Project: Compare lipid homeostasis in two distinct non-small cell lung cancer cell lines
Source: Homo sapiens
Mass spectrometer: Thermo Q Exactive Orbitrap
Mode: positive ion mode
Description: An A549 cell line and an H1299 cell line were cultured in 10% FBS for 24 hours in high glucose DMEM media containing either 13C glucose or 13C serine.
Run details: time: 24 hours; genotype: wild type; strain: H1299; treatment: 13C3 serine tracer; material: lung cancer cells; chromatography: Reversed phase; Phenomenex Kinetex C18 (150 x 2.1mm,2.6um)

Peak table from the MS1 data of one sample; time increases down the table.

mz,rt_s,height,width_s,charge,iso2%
412.1518,380,2.8e5,5,-,-
335.1253,380,2.6e5,6,1,-
301.2160,380,2.2e5,6,1,-
603.2928,380,1.9e5,5,1,-
490.2900,380,1.8e5,5,1,-
476.3032,380,1.7e6,6,1,3
440.2819,380,1.5e6,6,1,3
468.3085,380,1.2e6,5,1,3
304.2894,380,1.0e6,6,1,-
313.1434,380,5.6e5,6,1,-
480.3349,381,2.4e5,6,2,-
300.2896,381,2.1e5,6,1,-
339.1576,382,4.0e5,4,1,-
482.4051,382,2.3e5,5,1,-
327.1742,382,2.1e5,6,-,-
458.3213,382,2.1e5,7,2,-
350.3263,382,2.5e5,5,1,-
474.3096,382,2.3e5,5,1,-
438.3788,383,2.6e5,5,1,-
333.2998,383,2.3e5,5,1,13
394.3526,383,2.3e5,5,1,-
488.3582,383,1.7e6,5,1,4
301.1409,383,1.2e6,10,1,-
299.3055,383,1.8e5,7,1,-
393.3084,384,7.9e5,5,1,6
273.1848,384,6.8e5,6,1,-
335.2791,384,2.2e5,6,1,-
389.1117,384,1.7e5,5,-,-
313.2735,385,2.9e5,7,1,-
385.3057,385,2.2e5,5,1,-
268.2635,385,1.2e6,5,1,-
313.1586,385,1.0e6,8,1,3
387.1365,385,2.3e5,9,1,-
596.3559,387,1.4e6,5,1,6
697.3545,387,8.0e5,7,1,6
719.3363,387,6.9e5,7,1,7
298.2740,387,1.9e5,8,1,-
444.3319,387,1.3e6,5,1,4
675.3723,387,2.6e5,4,1,12
325.1585,389,1.9e5,7,1,-
308.2794,390,2.2e5,7,1,-
542.3241,390,2.1e5,6,1,-
610.3715,390,1.4e6,5,1,7
295.1481,390,1.1e6,9,1,3
291.2529,390,8.3e5,6,1,-
331.1691,390,8.1e5,6,1,-
353.1510,390,6.2e5,10,1,-
346.2163,390,1.9e5,5,-,-
281.2474,391,5.0e5,35,1,-
361.2371,391,4.6e5,7,1,-
305.2474,391,4.0e5,6,1,-
369.1825,391,2.9e5,6,1,-
263.2369,391,2.3e5,24,-,-
490.2904,391,2.1e5,6,1,-
632.3533,391,1.8e5,5,1,-
400.3056,392,7.2e5,5,1,-
383.2790,392,2.5e5,6,1,-
251.1431,392,2.0e5,5,1,-
367.1669,392,7.9e5,5,1,-
722.5050,393,4.7e5,6,1,13
299.2004,393,3.4e5,7,1,-
261.1849,393,2.2e5,7,1,-
586.3164,394,3.7e5,7,1,7
436.3267,395,3.0e5,5,1,-
516.3061,395,2.7e5,6,1,-
555.2929,395,3.0e5,6,1,-
655.3160,396,2.3e5,5,-,-
356.2793,396,4.0e5,5,1,-
678.4788,397,6.3e5,6,1,8
276.2896,397,2.8e5,5,1,-
364.2514,398,1.0e6,5,1,5
339.2891,398,3.6e5,6,1,-
401.2685,398,3.9e5,7,1,-
386.2333,398,2.1e5,5,1,-
527.3085,399,4.4e5,6,1,-
524.2983,399,2.7e5,6,-,-
315.1954,399,2.0e5,7,1,-
542.3242,399,1.9e5,6,1,-
525.3018,399,1.7e5,6,1,-
634.4526,400,1.0e6,6,1,7
594.4002,401,2.6e5,5,1,-
313.3212,401,1.9e5,9,1,-
312.2532,401,2.7e5,5,1,-
377.2275,402,6.4e5,7,2,-
638.4028,402,3.0e5,5,1,11
314.2689,403,1.9e5,6,1,-
590.4264,404,1.0e6,6,1,6
303.2893,404,3.8e5,5,1,-
500.2771,404,3.6e5,5,1,16
383.2462,404,2.1e5,5,1,-
405.2281,404,1.8e5,5,1,-
320.3159,404,1.7e5,6,1,-
540.4470,404,2.2e5,6,1,-
329.3163,405,1.6e6,6,1,-
509.3375,405,3.0e5,5,1,-
516.3062,405,4.9e5,5,1,-
281.2475,405,3.2e5,7,-,-
732.5472,406,5.6e5,5,1,8
496.4207,406,3.4e5,5,1,-
444.2989,406,3.1e5,5,1,-
